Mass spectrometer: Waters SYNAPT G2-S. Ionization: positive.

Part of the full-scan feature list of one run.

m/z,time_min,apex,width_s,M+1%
201.957,13.89,5.9e2,47,-
303.885,13.89,3.9e2,20,-
287.920,13.89,3.5e2,20,-
396.790,13.89,3.0e2,24,-
206.949,13.89,2.6e2,28,-
339.833,13.89,2.6e2,50,-
285.879,13.89,2.4e2,39,-
153.911,13.89,1.9e2,23,-
229.950,13.89,1.7e2,28,-
165.922,13.89,1.6e2,28,-
188.938,13.94,4.2e2,31,-
385.835,13.94,3.4e2,28,-
290.858,13.94,3.0e2,55,-
226.965,13.94,2.5e2,23,-
156.962,13.94,1.3e2,55,-
193.930,14.00,5.1e2,44,-
131.962,14.00,4.0e2,31,-
114.935,14.00,2.2e2,39,-
277.892,14.00,2.2e2,24,-
217.861,14.00,2.2e2,42,-
113.954,14.08,1.5e2,39,-
192.934,14.14,4.3e2,16,-
211.931,14.14,3.2e2,28,-
270.891,14.14,2.5e2,55,-
185.927,14.14,2.4e2,32,-
118.067,14.14,2.4e2,23,-
348.884,14.14,2.3e2,42,-
402.808,14.14,1.4e2,52,-
192.928,14.21,3.6e2,47,-
166.932,14.21,3.2e2,40,-
335.856,14.21,2.0e2,32,-
210.957,14.21,1.3e2,36,-
266.919,14.21,1.2e2,32,-
277.925,14.21,1.1e2,44,-
177.968,14.27,4.1e2,36,-
193.945,14.27,1.5e2,55,-
103.009,14.27,1.2e2,21,-
136.921,14.35,2.2e2,44,-
185.894,14.35,2.0e2,28,-
263.905,14.35,1.9e2,31,-
282.906,14.35,1.3e2,31,-
156.042,14.46,4.5e2,28,-
221.115,14.46,1.8e2,47,-
269.970,14.54,1.2e2,36,-
221.912,14.59,1.5e2,16,-
327.909,14.67,1.3e2,44,-
160.958,14.73,1.5e2,16,-
